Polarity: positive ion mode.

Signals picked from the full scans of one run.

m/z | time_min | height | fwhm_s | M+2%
630.567 | 16.77 | 1.4e2 | 11 | -
454.373 | 16.79 | 1.8e2 | 10 | -
614.490 | 16.79 | 2.4e2 | 9 | -
646.595 | 16.79 | 1.5e2 | 20 | -
628.524 | 16.79 | 1.5e2 | 11 | -
524.480 | 16.81 | 2.5e2 | 5 | -
498.387 | 16.81 | 1.5e2 | 41 | -
482.413 | 16.82 | 2.1e2 | 9 | -
615.505 | 16.82 | 1.5e2 | 4 | -
554.535 | 16.82 | 1.4e2 | 13 | -
602.538 | 16.83 | 1.7e2 | 16 | -
658.496 | 16.84 | 2.0e2 | 14 | -
586.478 | 16.85 | 1.6e2 | 5 | -
632.577 | 16.85 | 1.7e2 | 6 | -
496.461 | 16.85 | 1.6e2 | 3 | -
512.398 | 16.85 | 1.5e2 | 35 | -
536.147 | 16.86 | 1.1e3 | 6 | 40
590.538 | 16.86 | 2.0e2 | 7 | -
634.599 | 16.86 | 1.7e2 | 17 | -
572.445 | 16.88 | 2.1e2 | 5 | -
622.596 | 16.89 | 1.8e2 | 4 | -
636.608 | 16.89 | 1.4e2 | 6 | -
593.560 | 16.90 | 1.4e2 | 3 | -
588.523 | 16.90 | 1.7e2 | 16 | -
614.494 | 16.91 | 2.3e2 | 2 | -
620.583 | 16.93 | 2.2e2 | 77 | -
764.507 | 16.96 | 1.5e2 | 5 | -
702.187 | 16.99 | 1.8e2 | 3 | -
340.349 | 17.00 | 2.6e2 | 4 | -
563.484 | 17.00 | 2.2e2 | 5 | -
338.309 | 17.01 | 2.5e3 | 2 | -
339.332 | 17.01 | 1.6e3 | 4 | -
675.649 | 17.01 | 1.4e3 | 4 | 15
338.778 | 17.01 | 5.1e2 | 3 | -
338.863 | 17.01 | 4.0e2 | 3 | -
321.309 | 17.01 | 2.0e2 | 5 | -
616.555 | 17.01 | 1.5e2 | 26 | -
228.191 | 17.01 | 3.3e2 | 5 | -
622.600 | 17.01 | 1.8e2 | 7 | -
610.588 | 17.02 | 1.4e2 | 6 | -
582.567 | 17.03 | 1.8e2 | 24 | -
556.441 | 17.03 | 1.7e2 | 6 | -
523.473 | 17.03 | 1.5e2 | 14 | -
528.401 | 17.04 | 2.7e2 | 67 | -
590.539 | 17.04 | 2.5e2 | 24 | -
605.551 | 17.04 | 1.6e2 | 45 | -
526.414 | 17.05 | 1.8e2 | 55 | -
537.484 | 17.05 | 1.5e2 | 3 | -
579.539 | 17.05 | 1.4e2 | 23 | -
622.593 | 17.06 | 2.0e2 | 6 | -
684.565 | 17.06 | 1.6e2 | 3 | -
608.581 | 17.06 | 2.6e2 | 28 | -
758.194 | 17.06 | 1.8e2 | 17 | 62
573.454 | 17.06 | 1.8e2 | 16 | -
526.420 | 17.06 | 1.7e2 | 9 | -
658.496 | 17.06 | 1.7e2 | 9 | -
549.491 | 17.06 | 1.7e2 | 16 | -
594.570 | 17.07 | 2.6e2 | 112 | -
524.487 | 17.07 | 2.4e2 | 4 | -
494.446 | 17.07 | 1.7e2 | 26 | -
588.527 | 17.07 | 1.7e2 | 4 | -
624.610 | 17.07 | 1.5e2 | 16 | -
662.620 | 17.07 | 1.5e2 | 8 | -
601.489 | 17.07 | 1.5e2 | 3 | -
561.488 | 17.07 | 1.4e2 | 20 | -
580.556 | 17.08 | 2.6e2 | 73 | -
593.552 | 17.08 | 1.7e2 | 5 | -
558.467 | 17.08 | 1.4e2 | 8 | -
536.496 | 17.09 | 2.5e2 | 25 | -
576.524 | 17.09 | 2.5e2 | 35 | -
600.497 | 17.09 | 2.2e2 | 10 | -
571.453 | 17.09 | 1.8e2 | 26 | -
560.492 | 17.09 | 1.7e2 | 27 | -
530.439 | 17.09 | 1.5e2 | 32 | -
632.580 | 17.10 | 2.3e2 | 36 | -
568.558 | 17.10 | 1.8e2 | 29 | -
616.552 | 17.10 | 1.7e2 | 51 | -
551.504 | 17.10 | 1.6e2 | 20 | -
670.561 | 17.10 | 1.5e2 | 7 | -
621.572 | 17.10 | 1.5e2 | 12 | -
535.478 | 17.10 | 1.4e2 | 16 | -
440.351 | 17.11 | 2.8e2 | 38 | -
577.518 | 17.11 | 1.6e2 | 10 | -
445.311 | 17.11 | 1.6e2 | 11 | -
658.489 | 17.11 | 1.6e2 | 10 | -
542.424 | 17.11 | 1.5e2 | 5 | -
644.581 | 17.12 | 1.6e2 | 29 | -
485.371 | 17.12 | 1.6e2 | 17 | -
570.453 | 17.12 | 2.4e2 | 10 | -
468.398 | 17.12 | 2.1e2 | 10 | -
542.432 | 17.12 | 1.8e2 | 4 | -
630.563 | 17.12 | 1.7e2 | 12 | -
546.479 | 17.12 | 1.6e2 | 19 | -
660.609 | 17.12 | 1.5e2 | 13 | -
466.414 | 17.12 | 1.5e2 | 4 | -
594.564 | 17.13 | 3.0e2 | 13 | -
578.541 | 17.13 | 2.9e2 | 31 | -
592.556 | 17.13 | 2.8e2 | 111 | -
524.493 | 17.13 | 2.6e2 | 46 | -
636.608 | 17.13 | 1.9e2 | 13 | -
396.325 | 17.13 | 1.7e2 | 50 | -
452.395 | 17.13 | 1.7e2 | 53 | -
565.520 | 17.13 | 1.7e2 | 31 | -
619.558 | 17.13 | 1.5e2 | 7 | -
650.627 | 17.13 | 1.5e2 | 13 | -
591.535 | 17.13 | 1.5e2 | 21 | -
574.507 | 17.14 | 2.0e2 | 62 | -
588.523 | 17.15 | 1.9e2 | 27 | -
556.430 | 17.15 | 1.6e2 | 4 | -
618.567 | 17.16 | 2.5e2 | 55 | -
648.611 | 17.16 | 2.0e2 | 26 | -
506.447 | 17.16 | 1.9e2 | 43 | -
560.496 | 17.16 | 1.8e2 | 3 | -
552.522 | 17.17 | 2.6e2 | 33 | -
496.460 | 17.17 | 2.0e2 | 4 | -
608.584 | 17.18 | 2.5e2 | 14 | -
419.308 | 17.18 | 2.1e2 | 10 | -
534.480 | 17.18 | 2.1e2 | 49 | -
596.585 | 17.18 | 2.0e2 | 45 | -
546.482 | 17.18 | 1.9e2 | 4 | -
579.535 | 17.18 | 1.7e2 | 27 | -
577.527 | 17.18 | 1.5e2 | 3 | -
454.367 | 17.19 | 1.9e2 | 18 | -
656.543 | 17.19 | 1.8e2 | 36 | -
558.478 | 17.19 | 1.5e2 | 13 | -
572.453 | 17.20 | 2.6e2 | 24 | -
708.489 | 17.20 | 2.2e2 | 7 | -
570.451 | 17.20 | 2.2e2 | 38 | -
518.446 | 17.20 | 1.5e2 | 31 | -
763.490 | 17.21 | 5.9e2 | 6 | -
663.435 | 17.21 | 3.2e2 | 7 | -
694.473 | 17.21 | 2.3e2 | 6 | -
628.536 | 17.21 | 1.8e2 | 6 | -
438.378 | 17.21 | 1.7e2 | 45 | -
642.549 | 17.21 | 1.5e2 | 7 | -
764.508 | 17.22 | 5.8e2 | 6 | -
750.497 | 17.22 | 3.5e2 | 6 | 24
482.418 | 17.22 | 2.5e2 | 10 | -
568.555 | 17.22 | 1.9e2 | 21 | -
628.548 | 17.23 | 1.5e2 | 5 | -
586.479 | 17.23 | 2.0e2 | 11 | -
646.596 | 17.23 | 1.9e2 | 35 | -
496.452 | 17.23 | 1.9e2 | 6 | -
556.445 | 17.23 | 1.8e2 | 2 | -
563.501 | 17.23 | 1.8e2 | 13 | -
670.569 | 17.23 | 1.5e2 | 8 | -
566.540 | 17.24 | 2.8e2 | 57 | -
620.582 | 17.25 | 2.5e2 | 16 | -
622.598 | 17.25 | 2.3e2 | 8 | -
582.570 | 17.25 | 2.1e2 | 42 | -
492.434 | 17.25 | 1.7e2 | 45 | -
537.496 | 17.26 | 1.5e2 | 4 | -
636.612 | 17.27 | 1.9e2 | 18 | -
537.489 | 17.27 | 1.6e2 | 20 | -
561.478 | 17.28 | 1.5e2 | 5 | -
498.382 | 17.28 | 1.4e2 | 4 | -
604.554 | 17.28 | 2.5e2 | 129 | -
419.312 | 17.28 | 1.9e2 | 7 | -
560.490 | 17.28 | 1.9e2 | 13 | -
684.179 | 17.29 | 6.7e2 | 8 | 56
562.510 | 17.29 | 2.7e2 | 90 | -
606.570 | 17.29 | 2.7e2 | 130 | -
602.537 | 17.29 | 2.1e2 | 20 | -
468.401 | 17.29 | 2.0e2 | 7 | -
523.478 | 17.29 | 1.8e2 | 13 | -
628.533 | 17.29 | 1.7e2 | 8 | -
658.486 | 17.29 | 1.5e2 | 13 | -
480.429 | 17.30 | 1.7e2 | 20 | -
614.498 | 17.31 | 2.7e2 | 6 | -
620.589 | 17.31 | 2.4e2 | 6 | -
540.527 | 17.31 | 1.7e2 | 37 | -
524.485 | 17.32 | 2.4e2 | 6 | -
622.602 | 17.32 | 2.1e2 | 8 | -
698.194 | 17.32 | 2.0e2 | 8 | -
577.522 | 17.32 | 1.6e2 | 18 | -
518.446 | 17.32 | 1.5e2 | 30 | -
630.566 | 17.33 | 1.8e2 | 10 | -
546.477 | 17.34 | 1.8e2 | 39 | -
532.462 | 17.34 | 1.7e2 | 53 | -
484.372 | 17.35 | 3.0e2 | 124 | -
564.525 | 17.35 | 2.9e2 | 31 | -
551.508 | 17.35 | 1.6e2 | 12 | -
571.458 | 17.35 | 1.5e2 | 11 | -
584.483 | 17.35 | 1.5e2 | 9 | -
539.507 | 17.35 | 1.5e2 | 4 | -
572.448 | 17.36 | 2.6e2 | 7 | -
538.508 | 17.36 | 2.6e2 | 66 | -
573.459 | 17.36 | 1.7e2 | 17 | -
702.520 | 17.36 | 1.5e2 | 26 | -
542.422 | 17.36 | 1.4e2 | 4 | -
509.458 | 17.36 | 1.4e2 | 17 | -
642.564 | 17.36 | 1.4e2 | 4 | -
596.588 | 17.38 | 1.9e2 | 6 | -
563.507 | 17.38 | 1.6e2 | 13 | -
860.634 | 17.38 | 1.6e2 | 5 | -
504.428 | 17.38 | 1.4e2 | 11 | -
590.539 | 17.39 | 2.5e2 | 25 | -
498.385 | 17.39 | 1.6e2 | 8 | -
549.492 | 17.39 | 1.6e2 | 10 | -
624.608 | 17.39 | 1.5e2 | 5 | -
542.430 | 17.40 | 1.7e2 | 3 | -
507.438 | 17.40 | 1.6e2 | 3 | -
605.546 | 17.40 | 1.4e2 | 8 | -
772.586 | 17.41 | 2.9e2 | 5 | -
528.402 | 17.41 | 2.5e2 | 22 | -
419.317 | 17.41 | 1.4e2 | 5 | -
424.361 | 17.41 | 1.4e2 | 11 | -
634.595 | 17.43 | 2.3e2 | 37 | -
468.405 | 17.43 | 2.0e2 | 3 | -
662.628 | 17.43 | 1.5e2 | 22 | -
593.558 | 17.43 | 1.5e2 | 3 | -
618.567 | 17.44 | 2.4e2 | 24 | -
535.475 | 17.44 | 1.4e2 | 15 | -
728.565 | 17.45 | 2.8e2 | 5 | -
602.539 | 17.45 | 1.8e2 | 9 | -
650.624 | 17.45 | 1.5e2 | 6 | -
684.549 | 17.46 | 3.4e2 | 5 | -
636.611 | 17.46 | 1.9e2 | 6 | -
628.538 | 17.46 | 1.9e2 | 6 | -
596.593 | 17.46 | 1.7e2 | 6 | -
656.553 | 17.46 | 1.7e2 | 13 | -
662.618 | 17.46 | 1.6e2 | 10 | -
607.565 | 17.46 | 1.5e2 | 13 | -
615.503 | 17.46 | 1.4e2 | 3 | -
588.519 | 17.47 | 1.8e2 | 12 | -
565.519 | 17.47 | 1.6e2 | 7 | -
466.415 | 17.47 | 1.5e2 | 10 | -
581.555 | 17.48 | 1.5e2 | 5 | -
440.350 | 17.49 | 2.5e2 | 19 | -
571.455 | 17.49 | 1.7e2 | 22 | -
598.510 | 17.49 | 1.6e2 | 10 | -
624.613 | 17.49 | 1.6e2 | 9 | -
489.369 | 17.49 | 1.6e2 | 7 | -
640.524 | 17.50 | 3.1e2 | 7 | -
608.581 | 17.50 | 2.8e2 | 30 | -
496.459 | 17.50 | 1.8e2 | 15 | -
610.597 | 17.50 | 1.8e2 | 26 | -
660.609 | 17.50 | 1.6e2 | 29 | -
596.494 | 17.50 | 2.4e2 | 8 | -
630.568 | 17.50 | 1.7e2 | 8 | -
558.466 | 17.50 | 1.4e2 | 4 | -
614.499 | 17.51 | 2.6e2 | 21 | -
620.583 | 17.51 | 2.4e2 | 13 | -
596.485 | 17.51 | 2.3e2 | 5 | -
454.369 | 17.51 | 1.8e2 | 4 | -
615.495 | 17.51 | 1.5e2 | 3 | -
557.434 | 17.52 | 1.7e2 | 6 | -
529.410 | 17.52 | 1.6e2 | 20 | -
552.510 | 17.53 | 3.4e2 | 5 | -
508.457 | 17.53 | 2.5e2 | 6 | -
600.497 | 17.53 | 1.9e2 | 5 | -
628.527 | 17.53 | 1.7e2 | 6 | -
602.529 | 17.54 | 1.9e2 | 8 | -
513.399 | 17.54 | 1.8e2 | 19 | -
699.574 | 17.54 | 1.8e2 | 14 | -
596.585 | 17.54 | 1.8e2 | 15 | -
554.539 | 17.54 | 1.7e2 | 37 | -
396.328 | 17.54 | 1.6e2 | 16 | -
438.382 | 17.54 | 1.5e2 | 12 | -
528.403 | 17.55 | 2.5e2 | 22 | -
700.587 | 17.55 | 1.9e2 | 6 | -
644.582 | 17.55 | 1.7e2 | 30 | -
464.405 | 17.55 | 1.5e2 | 24 | -
478.419 | 17.55 | 1.5e2 | 59 | -
494.449 | 17.56 | 1.9e2 | 39 | -
578.539 | 17.56 | 2.7e2 | 19 | -
577.517 | 17.56 | 1.7e2 | 15 | -
556.439 | 17.56 | 1.6e2 | 12 | -
531.431 | 17.56 | 1.6e2 | 5 | -
670.572 | 17.56 | 1.5e2 | 4 | -
591.533 | 17.56 | 1.5e2 | 11 | -
640.538 | 17.56 | 1.5e2 | 5 | -
636.612 | 17.57 | 2.0e2 | 14 | -
615.505 | 17.57 | 1.5e2 | 3 | -
620.581 | 17.58 | 2.4e2 | 14 | -
634.593 | 17.58 | 2.1e2 | 4 | -
662.627 | 17.58 | 1.6e2 | 18 | -
563.499 | 17.58 | 1.5e2 | 8 | -
552.520 | 17.59 | 2.9e2 | 13 | -
102.127 | 17.59 | 2.2e2 | 86 | -
601.496 | 17.59 | 1.5e2 | 5 | -
401.277 | 17.61 | 2.6e2 | 47 | -
445.307 | 17.61 | 2.3e2 | 8 | -
776.202 | 17.61 | 1.9e2 | 4 | 59
357.253 | 17.62 | 2.0e2 | 46 | -
570.462 | 17.64 | 2.1e2 | 4 | -
650.623 | 17.64 | 1.6e2 | 16 | -
594.568 | 17.65 | 2.4e2 | 17 | -
468.405 | 17.67 | 1.9e2 | 6 | -
586.484 | 17.67 | 2.0e2 | 8 | -
602.537 | 17.67 | 1.9e2 | 14 | -
548.494 | 17.68 | 2.5e2 | 77 | -
496.448 | 17.69 | 2.0e2 | 8 | -
648.615 | 17.69 | 1.8e2 | 9 | -
532.458 | 17.69 | 1.7e2 | 17 | -
630.564 | 17.69 | 1.6e2 | 10 | -
605.549 | 17.69 | 1.4e2 | 7 | -
634.600 | 17.70 | 2.3e2 | 18 | -
498.388 | 17.70 | 1.8e2 | 22 | -
542.425 | 17.70 | 1.8e2 | 18 | -
646.593 | 17.70 | 1.8e2 | 22 | -
452.398 | 17.70 | 1.6e2 | 37 | -
549.488 | 17.70 | 1.5e2 | 16 | -
565.520 | 17.71 | 1.6e2 | 8 | -
537.493 | 17.71 | 1.5e2 | 21 | -
440.351 | 17.72 | 2.5e2 | 10 | -
508.464 | 17.72 | 2.2e2 | 12 | -
579.538 | 17.72 | 1.8e2 | 6 | -
551.503 | 17.72 | 1.8e2 | 9 | -
656.556 | 17.72 | 1.5e2 | 3 | -
536.496 | 17.72 | 2.6e2 | 34 | -
560.494 | 17.72 | 1.9e2 | 29 | -
506.443 | 17.72 | 1.7e2 | 5 | -
615.499 | 17.72 | 1.6e2 | 9 | -
424.357 | 17.72 | 1.5e2 | 9 | -
600.520 | 17.72 | 1.5e2 | 8 | -
585.471 | 17.72 | 1.5e2 | 9 | -
493.427 | 17.72 | 1.4e2 | 13 | -
588.523 | 17.73 | 1.9e2 | 11 | -
596.577 | 17.73 | 1.9e2 | 4 | -
535.475 | 17.73 | 1.8e2 | 10 | -
563.504 | 17.73 | 1.8e2 | 11 | -
573.459 | 17.73 | 1.7e2 | 9 | -
526.414 | 17.73 | 1.7e2 | 6 | -
610.593 | 17.73 | 1.6e2 | 5 | -
492.431 | 17.73 | 1.6e2 | 13 | -
438.378 | 17.73 | 1.6e2 | 7 | -
556.440 | 17.73 | 1.5e2 | 9 | -
603.529 | 17.73 | 1.5e2 | 4 | -
517.422 | 17.73 | 1.4e2 | 20 | -
566.539 | 17.74 | 2.6e2 | 11 | -
632.580 | 17.74 | 2.0e2 | 11 | -
480.431 | 17.74 | 1.6e2 | 28 | -
507.444 | 17.74 | 1.6e2 | 21 | -
684.577 | 17.74 | 1.5e2 | 10 | -
605.541 | 17.74 | 1.5e2 | 4 | -
586.475 | 17.75 | 2.3e2 | 8 | -
554.534 | 17.75 | 1.7e2 | 4 | -
523.474 | 17.75 | 1.7e2 | 7 | -
591.528 | 17.75 | 1.7e2 | 11 | -
593.552 | 17.75 | 1.6e2 | 14 | -
519.442 | 17.75 | 1.5e2 | 16 | -
607.569 | 17.75 | 1.5e2 | 8 | -
524.493 | 17.76 | 2.4e2 | 11 | -
410.341 | 17.76 | 2.3e2 | 44 | -
648.608 | 17.76 | 1.9e2 | 13 | -
621.580 | 17.76 | 1.5e2 | 8 | -
505.430 | 17.76 | 1.5e2 | 20 | -
624.615 | 17.76 | 1.4e2 | 12 | -
604.554 | 17.77 | 2.4e2 | 5 | -
540.526 | 17.77 | 2.0e2 | 15 | -
521.459 | 17.77 | 1.8e2 | 29 | -
445.313 | 17.77 | 1.8e2 | 6 | -
602.542 | 17.77 | 1.6e2 | 5 | -
699.567 | 17.77 | 1.6e2 | 5 | -
670.573 | 17.77 | 1.6e2 | 5 | -
660.615 | 17.77 | 1.5e2 | 5 | -
582.564 | 17.78 | 1.7e2 | 6 | -
529.416 | 17.78 | 1.7e2 | 10 | -
146.979 | 17.79 | 3.5e2 | 15 | -
596.584 | 17.79 | 1.7e2 | 3 | -
542.426 | 17.79 | 1.5e2 | 2 | -
486.808 | 17.80 | 3.0e2 | 4 | -
527.832 | 17.80 | 2.0e2 | 4 | -
490.799 | 17.81 | 1.5e3 | 2 | 17
449.779 | 17.81 | 6.8e2 | 2 | -
467.788 | 17.81 | 5.7e2 | 3 | -
453.775 | 17.81 | 5.0e2 | 2 | -
494.798 | 17.81 | 4.7e2 | 2 | -
190.978 | 17.82 | 6.6e2 | 2 | -
102.507 | 17.82 | 6.2e2 | 2 | -
338.866 | 17.82 | 6.2e2 | 2 | -
184.984 | 17.82 | 5.0e2 | 3 | -
112.016 | 17.82 | 4.9e2 | 3 | -
103.507 | 17.82 | 4.2e2 | 2 | -
192.977 | 17.82 | 4.0e2 | 2 | -
139.987 | 17.82 | 3.4e2 | 2 | -
104.507 | 17.82 | 3.1e2 | 2 | -
143.960 | 17.82 | 2.9e2 | 3 | -
107.961 | 17.82 | 2.5e2 | 2 | -
312.883 | 17.82 | 2.4e2 | 2 | -
140.995 | 17.82 | 2.2e2 | 2 | -
109.962 | 17.82 | 2.0e2 | 3 | -
115.967 | 17.82 | 1.6e2 | 3 | -
139.923 | 17.83 | 5.4e2 | 3 | -
141.921 | 17.83 | 4.8e2 | 3 | -
180.952 | 17.83 | 4.8e2 | 3 | -
143.921 | 17.83 | 3.2e2 | 3 | -
223.987 | 17.83 | 2.7e2 | 5 | -
285.853 | 17.83 | 2.3e2 | 5 | -
172.954 | 17.84 | 7.3e2 | 3 | -
131.930 | 17.84 | 4.2e2 | 3 | -
133.929 | 17.85 | 1.9e2 | 3 | -
158.004 | 17.85 | 1.5e2 | 12 | -
151.952 | 17.87 | 1.9e2 | 10 | -
153.954 | 17.88 | 1.8e2 | 9 | -
303.877 | 17.88 | 1.5e2 | 10 | -
149.953 | 17.89 | 3.4e2 | 11 | -
182.981 | 17.89 | 6.1e2 | 13 | -
110.017 | 17.89 | 5.0e2 | 15 | -
